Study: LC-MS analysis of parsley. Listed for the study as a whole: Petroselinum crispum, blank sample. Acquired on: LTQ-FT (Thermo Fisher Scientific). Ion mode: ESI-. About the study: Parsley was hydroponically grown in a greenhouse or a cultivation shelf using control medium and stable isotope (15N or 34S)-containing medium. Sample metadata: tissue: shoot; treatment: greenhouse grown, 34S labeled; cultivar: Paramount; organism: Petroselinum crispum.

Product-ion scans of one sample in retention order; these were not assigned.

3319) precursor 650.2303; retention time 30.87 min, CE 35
* 431.1816  999
* 218.1543  173

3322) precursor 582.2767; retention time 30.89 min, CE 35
* 218.1586  999
* 564.1724  43
* 538.1513  32
* 366.6879  29
* 452.1903  22
* 420.2856  22
* 405.2753  22
* 496.0900  20

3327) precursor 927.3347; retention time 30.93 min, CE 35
* 431.1709  999
* 503.9775  478
* 363.2382  242
* 725.6472  195
* 879.2103  136
* 647.5590  130
* 495.2491  100
* 273.9675  99
* 823.1252  92
* 751.1155  84

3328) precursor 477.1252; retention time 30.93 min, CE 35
* 460.1612  999
* 432.2425  703
* 433.3858  591
* 435.3996  479
* 419.1464  257
* 391.1400  223
* 448.2151  212
* 450.5500  190
* 440.4977  188
* 337.3739  179
* 316.2165  172
* 430.1384  151
* 286.0241  147
* 418.2862  147
* 386.0263  139
* 362.1528  136
* 152.9203  131
* 281.2148  126
* 441.8894  122
* 135.9353  118
* 343.1395  116
* 390.3089  109
* 368.1273  106
* 355.1752  103
* 335.6681  102
* 431.1553  101
* 358.2035  100
* 434.2246  98

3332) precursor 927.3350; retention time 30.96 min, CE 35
* 431.2012  999
* 751.3272  371
* 470.7217  135

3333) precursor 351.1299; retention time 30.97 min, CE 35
* 189.0241  999
* 291.1517  578
* 261.0772  309
* 231.1466  167
* 333.3898  49
* 303.0813  49
* 213.1746  42
* 307.2502  38
* 297.0060  37
* 179.1666  37
* 171.0533  26

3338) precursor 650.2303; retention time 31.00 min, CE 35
* 432.1492  999
* 431.2054  608
* 218.1004  141
* 219.0206  92
* 489.4302  28

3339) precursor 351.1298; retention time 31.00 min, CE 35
* 189.0632  999
* 291.1811  812
* 261.0345  328
* 231.1439  179
* 171.0592  85
* 126.9743  36

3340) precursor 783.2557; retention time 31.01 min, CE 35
* 351.1322  999
* 563.1226  170
* 291.0639  143
* 739.1046  129
* 540.9449  119
* 431.0483  98
* 315.1664  92
* 228.9569  90
* 735.1305  73
* 585.0859  71
* 663.0925  62
* 765.2536  60
* 644.3610  58
* 316.3171  53
* 476.2569  44
* 591.3454  44
* 509.8431  39
* 419.9556  39
* 768.2646  37
* 707.0735  35
* 460.7695  34
* 583.4093  34
* 582.2802  32
* 418.2751  32
* 613.9498  31
* 535.3553  29
* 699.2822  29
* 307.2782  28

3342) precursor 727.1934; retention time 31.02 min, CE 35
* 709.1298  999
* 623.2226  133
* 405.0483  63
* 321.1458  54
* 387.0896  46
* 303.1565  39
* 685.3277  28
* 581.1028  25

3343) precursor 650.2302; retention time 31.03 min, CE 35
* 432.1839  999
* 431.2122  583
* 218.0704  172
* 219.1203  96
* 633.0422  21

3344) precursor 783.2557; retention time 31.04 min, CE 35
* 351.2154  999
* 563.2720  549
* 431.2722  279
* 738.4276  206
* 533.2194  160
* 763.4529  150
* 561.3791  133
* 634.9933  133
* 315.2727  110
* 580.1457  105
* 739.2115  99
* 350.0138  97
* 526.3049  87
* 458.4446  85
* 564.1977  79
* 721.3445  77
* 349.2862  72
* 736.9344  67
* 541.3279  55
* 662.4868  52
* 722.7219  52
* 608.1310  52
* 309.0098  51
* 764.1323  50
* 668.5016  49
* 433.0284  48
* 417.3437  48
* 540.2656  46

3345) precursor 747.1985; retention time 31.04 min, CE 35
* 315.1540  999

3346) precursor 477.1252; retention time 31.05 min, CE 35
* 432.3479  999
* 460.0139  621
* 435.3197  329
* 315.2067  195
* 390.4297  190
* 338.2316  169
* 400.2237  151
* 207.0830  149
* 421.2422  137
* 153.0910  136
* 344.2672  131
* 391.2079  123
* 388.0769  114
* 272.3163  102
* 417.2658  96
* 220.9541  96
* 382.3603  95
* 298.1467  94
* 259.2608  93
* 179.9601  92
* 310.2659  79
* 387.0421  78
* 337.0284  77
* 316.2014  75
* 233.0152  72
* 323.3315  71
* 158.8821  71
* 408.0471  71

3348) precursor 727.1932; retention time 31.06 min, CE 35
* 709.0861  999
* 623.1021  120
* 387.0299  69
* 321.0804  60
* 405.0652  56
* 303.0632  44
* 581.0129  24
* 685.2072  23

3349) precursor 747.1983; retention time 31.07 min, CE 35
* 315.1224  999

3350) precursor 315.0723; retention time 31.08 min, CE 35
* 153.0376  999
* 151.9907  370
* 164.9424  146
* 108.9476  80
* 163.0568  77
* 225.1009  75
* 107.9361  59
* 150.9537  52
* 135.0993  43
* 207.0822  38
* 195.0544  36
* 181.1239  36
* 178.9712  28

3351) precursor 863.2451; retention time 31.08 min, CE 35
* 433.1848  999
* 431.1911  864
* 432.2107  581
* 548.9630  120
* 821.2757  45
* 641.3166  42
* 847.3344  29
* 832.8165  26
* 818.8837  23
* 823.6613  21

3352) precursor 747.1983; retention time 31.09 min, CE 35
* 315.1346  999
* 316.0574  772

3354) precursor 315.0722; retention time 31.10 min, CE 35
* 153.0196  999
* 151.9620  361
* 165.0208  129
* 162.9834  89
* 225.1086  84
* 108.9996  72
* 107.9579  63
* 151.0099  55
* 195.1230  44
* 207.0577  36
* 135.1393  35
* 181.0469  27
* 179.0409  27

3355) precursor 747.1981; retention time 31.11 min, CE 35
* 315.1240  999
* 316.1422  686
* 455.1404  21

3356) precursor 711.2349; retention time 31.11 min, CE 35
* 431.1812  999
* 279.1633  540

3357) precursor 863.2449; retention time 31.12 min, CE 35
* 431.2943  999
* 433.2247  884
* 432.1897  622
* 549.1187  90
* 512.3522  63
* 389.2403  51
* 727.2370  49
* 820.9138  41
* 818.8234  32
* 847.2014  28
* 835.3616  28
* 301.2940  21

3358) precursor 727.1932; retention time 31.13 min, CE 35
* 709.0995  999
* 710.1664  304
* 623.1964  124
* 387.0488  66
* 321.0384  63
* 404.9735  60
* 302.9869  38
* 685.2031  22
* 624.2867  22

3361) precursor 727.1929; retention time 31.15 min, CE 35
* 709.1075  999
* 710.1315  259
* 623.1537  124
* 387.0096  74
* 405.0237  70
* 321.1276  50
* 303.2029  37
* 624.2448  35
* 685.2689  22

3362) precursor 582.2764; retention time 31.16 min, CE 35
* 218.1537  999
* 564.1350  98
* 536.3931  40
* 495.0543  35
* 563.3107  35
* 484.2930  28
* 466.3365  22
* 289.0779  20

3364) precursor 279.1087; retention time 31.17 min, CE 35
* 116.9249  999
* 112.9612  86
* 100.9677  82
* 159.0420  76
* 88.9663  60
* 178.9580  56
* 118.9517  51
* 142.9591  44
* 160.9537  31

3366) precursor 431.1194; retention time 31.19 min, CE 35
* 137.0406  999
* 299.0993  206
* 178.9262  97
* 311.0373  60
* 293.0762  55
* 191.1005  41
* 281.2019  26
* 268.9265  21
* 387.1285  21

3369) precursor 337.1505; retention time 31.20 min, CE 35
* 189.1399  999
* 291.2304  877
* 319.1671  793
* 263.2068  499
* 277.2076  384
* 165.0172  197
* 161.0166  166
* 129.1465  160
* 193.1601  139
* 171.0997  120
* 127.1157  119
* 249.0556  116
* 274.9516  96
* 173.0916  95
* 279.1002  85
* 293.1266  83
* 295.2833  80
* 100.9673  79
* 266.9139  74
* 175.1725  60
* 145.1548  54
* 158.9482  53
* 307.1290  48
* 157.1049  43
* 174.1243  42
* 212.1685  40
* 147.1030  39
* 149.0286  37

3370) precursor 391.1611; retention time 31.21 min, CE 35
* 345.0905  999
* 331.2009  266
* 232.2803  153
* 315.2542  118
* 373.7292  107
* 333.2438  103
* 149.0825  96
* 171.0439  86
* 357.3369  78
* 361.1535  71
* 317.2204  65
* 353.2188  64
* 211.9653  64
* 164.9749  52

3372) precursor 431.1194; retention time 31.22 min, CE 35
* 136.9681  999
* 299.0386  207
* 179.0663  81
* 293.1651  76
* 311.1714  55
* 190.9915  42
* 268.8494  25
* 387.2748  25
* 281.0291  22

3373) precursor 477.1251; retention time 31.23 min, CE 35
* 293.0283  999
* 152.9827  750
* 459.1610  653
* 431.2096  555
* 433.1630  472
* 233.0269  429
* 314.7157  323
* 345.2528  284
* 336.9789  271
* 179.0645  250
* 149.0512  228
* 357.3781  185
* 167.8772  166
* 381.1652  160
* 344.1192  153
* 191.1820  146
* 207.1971  142
* 341.4011  138
* 199.1512  129
* 274.1601  124
* 145.0991  123
* 386.8188  117
* 432.3982  110
* 395.1122  107
* 441.3210  97
* 356.3915  95
* 406.2252  95
* 285.2875  90

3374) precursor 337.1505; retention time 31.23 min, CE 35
* 319.2141  999
* 189.1562  911
* 291.1748  832
* 263.1163  289
* 277.1664  190
* 161.0745  162
* 171.0525  134
* 293.1462  128
* 165.0753  104
* 295.1063  80
* 307.0818  76
* 157.1563  75
* 192.9844  70
* 127.1020  54
* 101.1206  52
* 310.1821  49
* 142.9103  48
* 129.0741  44
* 235.1412  34
* 110.9042  33
* 147.0283  32
* 218.2014  26
* 209.1291  25
* 274.8293  25
* 231.1023  24
* 292.1286  22

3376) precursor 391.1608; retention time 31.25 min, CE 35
* 345.1675  999
* 373.3623  798
* 347.1869  232
* 343.0401  197
* 178.9805  179
* 355.3600  129
* 183.2289  117
* 326.7268  108
* 214.0850  95
* 317.1917  83
* 331.0289  61
* 148.9061  55
* 342.2234  53
* 192.1745  53
* 258.9037  53
* 315.2277  49
* 262.2854  49

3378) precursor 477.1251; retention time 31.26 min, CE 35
* 293.0979  999
* 431.1277  745
* 152.9177  336
* 459.1624  260
* 345.2622  243
* 457.1093  233
* 207.1184  230
* 388.9868  229
* 387.2165  202
* 433.1674  199
* 405.3191  155
* 237.2901  133
* 281.1484  101
* 165.0238  92
* 369.1867  90
* 143.0895  86
* 315.1535  85
* 417.3926  83
* 432.2384  77
* 441.0319  77
* 309.2913  75
* 351.2122  69
* 344.3712  61
* 325.2811  57
* 216.8912  56
* 287.1252  56
* 229.2142  52
* 416.4104  39

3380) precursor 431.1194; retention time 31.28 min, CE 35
* 136.9684  999
* 299.1705  239
* 138.0242  143
* 179.0634  95
* 293.1895  54
* 300.1253  51
* 311.0263  37
* 190.9771  30
* 388.2003  30
* 268.9294  25
* 387.2497  25

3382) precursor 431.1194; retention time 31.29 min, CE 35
* 301.1966  999
* 415.1915  664
* 167.9874  294
* 257.1939  196
* 136.9741  148
* 283.1008  98
* 239.1340  95
* 137.9505  87
* 389.2431  81
* 168.9502  74
* 166.9917  73
* 150.0539  66
* 223.0591  53
* 178.9873  46
* 125.0752  45
* 300.2595  43
* 299.1487  41
* 343.1730  40
* 151.0393  21

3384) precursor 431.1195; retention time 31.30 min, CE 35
* 301.0426  999
* 415.1147  633
* 168.0421  243
* 257.0451  215
* 239.1546  106
* 283.0236  106
* 136.9964  84
* 150.0473  79
* 168.9821  61
* 167.1044  55
* 389.1400  53
* 125.0322  44
* 178.9641  44
* 137.9471  43
* 223.0445  34
* 343.2103  32
* 299.1567  30
* 151.1015  27

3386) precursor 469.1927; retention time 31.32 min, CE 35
* 423.2289  999
* 341.1438  209
* 451.1824  80
* 433.1568  42
* 144.9926  33
* 307.2417  27
* 431.1413  23
* 409.2489  21

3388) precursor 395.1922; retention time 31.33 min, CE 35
* 349.2286  999
* 233.1744  823
* 377.2542  785
* 215.0533  773
* 335.1709  153
* 262.9827  79
* 223.1060  68
* 275.1608  55
* 171.1189  47
* 279.1537  45
* 179.1843  33
* 378.1955  32
* 241.2451  29
* 243.1616  29

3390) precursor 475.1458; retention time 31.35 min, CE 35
* 457.2419  999
* 415.1195  612
* 413.2268  184
* 299.1488  179
* 175.0366  159
* 439.0638  137
* 173.0288  121
* 157.0345  111
* 214.8938  87
* 339.1614  77
* 395.2036  60
* 369.1742  59
* 357.3009  45
* 159.0224  40
* 431.4393  35
* 265.2480  29
* 343.0759  27
* 341.1188  25
* 279.0087  24
* 430.1863  22
* 421.1107  22
* 162.9566  20

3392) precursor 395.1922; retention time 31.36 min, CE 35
* 349.1200  999
* 377.2256  748
* 215.1269  671
* 233.2202  606
* 263.0459  169
* 302.9960  99
* 277.0511  72
* 350.0314  51
* 351.0332  47
* 297.0908  36
* 133.0714  33
* 243.2592  31
* 375.1544  30
* 363.3834  30
* 335.1412  26

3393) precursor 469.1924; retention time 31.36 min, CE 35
* 423.3051  999
* 341.2255  173
* 451.2414  53
* 297.2082  30

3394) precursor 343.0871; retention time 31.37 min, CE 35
* 237.1191  999
* 163.0939  411
* 118.9753  366
* 161.0165  261
* 113.0072  252
* 142.9123  207
* 181.1350  161
* 100.9940  133
* 178.9968  125
* 131.0439  80
* 159.0009  50
* 148.8708  42
* 325.3365  27
* 125.0208  26
* 279.2281  25
* 297.2513  24
* 249.0878  23
* 120.0483  21

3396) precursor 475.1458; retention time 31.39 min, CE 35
* 457.2100  999
* 415.1235  440
* 173.0290  184
* 299.1183  177
* 175.0625  164
* 157.0087  143
* 439.2543  105
* 413.2574  96
* 369.2563  84
* 431.1421  80
* 395.0256  71
* 357.2469  57
* 214.9977  53
* 339.0386  52
* 178.9180  36
* 438.4961  34
* 163.1211  29
* 281.1541  29
* 337.1743  23
* 232.9092  22
* 142.9482  20

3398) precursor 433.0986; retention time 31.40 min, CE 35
* 301.1060  999
* 415.1094  587
* 168.0002  254
* 257.0744  201
* 302.1077  151
* 416.1414  137
* 239.1323  108
* 283.1016  98
* 169.1086  92
* 150.0148  88
* 389.1512  62
* 167.0872  46
* 178.9927  43
* 125.0785  34
* 223.0225  34
* 151.0312  32
* 258.1403  30
* 343.0864  25
* 149.0649  21

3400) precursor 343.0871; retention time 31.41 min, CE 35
* 237.0694  999
* 163.0218  320
* 118.9562  273
* 113.0126  267
* 160.9065  239
* 181.0200  229
* 142.9944  212
* 100.9292  197
* 179.0465  128
* 130.8600  104
* 159.0699  79
* 249.1079  48
* 149.0613  35
* 180.1268  26
* 281.9754  22
* 120.1175  21

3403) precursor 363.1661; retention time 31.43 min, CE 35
* 201.1187  999
* 147.0891  190
* 161.0474  182
* 183.0437  66
* 165.1298  61
* 178.9718  57
* 112.9908  54
* 153.0521  44
* 118.9719  36
* 327.2220  36
* 143.0268  33
* 130.9716  33
* 125.0123  24
* 159.1359  21

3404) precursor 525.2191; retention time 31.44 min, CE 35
* 479.1927  999
* 325.0942  110
* 507.3845  67
* 481.0945  60
* 465.0256  44
* 363.2501  34
* 349.2172  24
* 506.7477  22

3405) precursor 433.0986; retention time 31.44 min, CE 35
* 301.1051  999
* 415.1457  545
* 168.0761  240
* 257.1201  184
* 302.1392  125
* 416.1317  120
* 239.0942  116
* 283.0582  92
* 150.0486  91
* 169.0296  89
* 389.1562  67
* 167.1348  59
* 223.0155  46
* 179.0753  42
* 125.0275  34
* 151.1299  30
* 343.1552  27
* 258.1598  24
* 149.0498  20

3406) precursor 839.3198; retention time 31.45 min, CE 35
* 475.2201  999
* 821.0696  859
* 821.6982  235
* 649.3008  162
* 751.0587  142
* 676.1898  125
* 749.4457  110
* 315.2112  100
* 351.0732  79
* 707.4667  69
* 341.1537  63
* 545.3488  55
* 521.1984  55
* 390.2856  55
* 677.3254  42
